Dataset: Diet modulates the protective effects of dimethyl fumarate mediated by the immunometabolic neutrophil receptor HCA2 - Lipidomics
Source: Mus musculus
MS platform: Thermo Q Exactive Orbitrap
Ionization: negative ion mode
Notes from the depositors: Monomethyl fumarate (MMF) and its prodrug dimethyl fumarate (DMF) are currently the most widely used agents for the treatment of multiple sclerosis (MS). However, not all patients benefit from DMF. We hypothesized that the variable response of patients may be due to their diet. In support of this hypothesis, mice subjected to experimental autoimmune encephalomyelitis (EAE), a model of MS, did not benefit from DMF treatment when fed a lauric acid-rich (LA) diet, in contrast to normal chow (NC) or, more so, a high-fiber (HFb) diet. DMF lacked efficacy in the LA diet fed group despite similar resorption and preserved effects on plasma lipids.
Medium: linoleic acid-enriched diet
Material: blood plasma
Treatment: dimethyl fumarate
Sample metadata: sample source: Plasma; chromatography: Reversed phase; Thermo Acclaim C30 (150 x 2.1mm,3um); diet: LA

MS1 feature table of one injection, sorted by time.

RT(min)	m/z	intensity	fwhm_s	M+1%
16.08	744.558	1.1e5	12	55
16.08	1202.604	9.9e4	20	63
16.08	866.631	9.4e4	17	-
16.08	945.602	9.2e4	20	-
16.08	936.676	9.0e4	15	63
16.08	1471.580	8.6e4	32	-
16.08	658.396	7.6e4	25	-
16.08	694.635	6.9e4	17	-
16.08	1406.565	6.0e4	25	-
16.08	1277.572	5.7e4	12	-
16.08	498.786	5.6e4	20	-
16.08	1515.523	5.5e4	20	-
16.08	714.458	5.2e4	17	-
16.08	1933.318	4.4e4	12	-
16.08	648.367	4.3e4	20	-
16.08	1065.615	3.8e4	25	-
16.08	647.620	3.7e4	20	-
16.12	714.627	1.5e5	10	-
16.12	874.658	1.2e5	28	-
16.12	1311.560	9.5e4	20	77
16.12	1379.548	9.2e4	23	60
16.12	1447.534	7.5e4	23	50
16.12	1338.578	6.6e4	22	-
16.12	642.562	6.0e4	15	-
16.12	541.464	5.4e4	25	-
16.12	1365.615	4.8e4	20	-
16.12	1383.555	3.4e4	17	-
16.14	668.622	2.9e5	10	53
16.14	1458.567	1.5e5	20	45
16.14	1593.539	9.9e4	31	-
16.14	920.675	9.0e4	15	70
16.14	1661.527	4.3e4	8	-
16.17	1111.720	5.7e4	18	-
16.21	808.625	5.0e5	12	50
16.21	876.614	9.6e4	16	-
16.21	1012.589	5.7e4	18	-
16.21	944.604	5.3e4	20	-
16.25	886.701	8.5e5	13	53
16.25	856.691	3.5e5	13	-
16.25	924.618	1.2e5	13	-
16.25	964.584	1.1e5	10	-
16.25	992.666	8.0e4	10	-
16.25	897.597	7.3e4	10	-
16.25	1780.331	6.6e4	9	-
16.25	878.591	5.9e4	21	-
16.25	1078.571	4.9e4	19	-
16.25	774.619	4.7e4	26	-
16.25	966.576	3.8e4	29	-
16.25	872.567	3.4e4	29	-
16.30	942.690	9.0e5	13	60
16.30	978.651	6.2e5	13	59
16.30	1090.853	3.5e5	10	68
16.30	850.598	3.0e5	15	58
16.30	1010.677	2.6e5	13	60
16.30	678.607	2.4e5	13	50
16.30	1046.639	2.2e5	13	58
16.30	924.676	2.0e5	10	-
16.30	918.586	1.8e5	15	48
16.30	693.548	1.6e5	11	-
16.30	986.573	1.4e5	15	60
16.30	632.601	1.4e5	13	-
16.30	918.727	1.3e5	11	-
16.30	1054.562	1.3e5	13	47
16.30	956.710	1.2e5	13	63
16.30	1137.740	1.2e5	23	74
16.30	1114.628	1.1e5	13	68
16.30	926.614	1.0e5	10	-
16.30	634.617	9.1e4	13	-
16.30	1056.744	9.0e4	11	77
16.30	1122.550	9.0e4	13	-
16.30	956.653	8.8e4	10	-
16.30	1182.615	8.6e4	10	-
16.30	1190.535	7.7e4	11	-
16.30	1258.524	7.2e4	11	-
16.30	894.662	6.0e4	26	-
16.30	902.633	5.1e4	21	-
16.30	612.871	4.9e4	24	-
16.30	1159.723	4.3e4	21	-
16.30	495.480	3.8e4	30	-
16.33	588.900	7.3e5	16	11
16.33	520.912	6.9e5	13	9
16.33	864.674	6.3e5	13	51
16.33	361.164	5.7e5	13	21
16.33	824.582	4.6e5	11	56
16.33	602.916	3.1e5	16	-
16.33	724.876	3.1e5	21	-
16.33	960.559	2.6e5	13	-
16.33	534.928	2.4e5	16	-
16.33	452.924	2.4e5	16	-
16.33	892.569	2.4e5	11	56
16.33	670.904	2.2e5	16	-
16.33	1028.545	2.1e5	11	-
16.33	378.155	2.0e5	13	23
16.33	792.864	2.0e5	26	17
16.33	682.638	1.9e5	15	-
16.33	892.694	1.9e5	13	33
16.33	1096.534	1.7e5	11	-
16.33	578.871	1.6e5	13	-
16.33	738.891	1.5e5	21	-
16.33	316.948	1.5e5	19	-
16.33	1164.521	1.4e5	11	-
16.33	384.936	1.3e5	13	-
16.33	860.851	1.2e5	26	-
16.33	806.878	1.0e5	26	-
16.33	315.042	1.0e5	21	-
16.33	466.940	9.6e4	16	-
16.33	1232.506	8.7e4	11	-
16.33	928.839	8.4e4	26	-
16.33	996.824	7.6e4	24	-
16.33	942.854	7.2e4	18	-
16.33	598.855	7.1e4	26	-
16.33	564.938	6.8e4	16	-
16.33	874.866	6.8e4	26	-
16.33	1187.753	6.1e4	21	78
16.33	633.115	5.8e4	29	-
16.33	565.127	5.8e4	24	-
16.33	616.931	5.6e4	24	-
16.33	344.999	5.6e4	26	-
16.33	650.870	5.5e4	11	-
16.33	673.878	5.4e4	21	-
16.33	311.202	5.1e4	22	-
16.33	660.874	5.0e4	11	-
16.33	850.821	5.0e4	13	-
16.33	514.895	4.8e4	11	-
16.33	796.850	4.7e4	11	-
16.33	1076.649	4.6e4	21	-
16.33	496.951	4.6e4	18	-
16.33	1010.843	4.5e4	24	-
16.33	741.867	4.2e4	13	-
16.38	656.888	4.3e5	16	11
16.38	922.695	3.6e5	21	59
16.38	664.628	2.2e5	11	-
16.38	710.635	1.6e5	11	-
16.38	1510.940	1.5e5	13	86
16.38	820.648	1.4e5	24	62
16.38	646.859	1.3e5	18	-
16.38	510.883	1.2e5	16	-
16.38	714.847	1.0e5	16	-
16.38	537.902	6.7e4	18	-
16.38	632.927	6.6e4	16	-
16.38	605.890	6.4e4	24	-
16.38	990.682	6.3e4	21	67
16.38	666.843	6.2e4	30	-
16.38	782.835	6.2e4	24	-
16.38	429.152	6.1e4	24	-
16.38	582.884	5.7e4	13	-
16.38	592.887	5.4e4	15	-
16.38	408.907	5.3e4	30	-
16.38	580.868	5.0e4	11	-
16.38	497.140	4.5e4	32	-
16.38	1143.647	4.5e4	11	84
16.38	728.862	4.2e4	13	-
16.38	472.835	4.1e4	34	-
16.38	716.844	3.6e4	11	-
16.38	768.902	3.6e4	14	-
16.43	784.624	4.1e5	21	-
16.43	852.613	8.5e4	15	-
16.43	680.859	5.2e4	29	-
16.43	920.601	4.9e4	15	-
16.43	1193.825	4.6e4	13	-
16.43	748.847	4.3e4	16	-
16.43	988.586	4.0e4	21	-
16.43	918.811	3.4e4	11	-
16.47	806.610	5.0e5	13	53
16.47	847.664	4.4e5	16	-
16.47	1018.746	2.3e5	11	71
16.47	972.740	1.2e5	13	-
16.47	874.599	1.0e5	13	-
16.47	1086.734	8.7e4	11	-
16.47	942.593	5.1e4	19	-
16.47	982.731	4.7e4	17	70
16.47	1010.580	3.8e4	21	-
16.47	729.646	3.6e4	18	-
16.52	1163.754	2.6e5	23	68
16.52	678.643	1.6e5	13	47
16.52	724.649	1.5e5	13	52
16.52	732.594	1.0e5	11	-
16.52	786.634	8.4e4	19	47
16.52	1185.737	6.1e4	16	86
16.52	654.607	5.8e4	13	-
16.52	734.830	4.7e4	29	-
16.52	924.704	4.5e4	10	-
16.52	1211.751	3.5e4	11	-
16.55	826.597	7.8e5	13	51
16.55	872.681	6.9e5	26	51
16.55	736.648	6.7e5	11	44
16.55	885.710	4.9e5	16	-
16.55	791.539	4.6e5	13	52
16.55	894.584	3.9e5	19	48
16.55	940.800	3.5e5	13	70
16.55	962.572	3.1e5	13	39
16.55	808.522	2.8e5	11	48
16.55	781.510	2.7e5	11	55
16.55	706.638	2.7e5	11	46
16.55	1030.560	2.3e5	11	-
16.55	940.671	2.1e5	20	-
16.55	774.560	1.9e5	11	-
16.55	1098.547	1.7e5	11	-
16.55	774.529	1.6e5	11	47
16.55	776.560	1.4e5	11	38
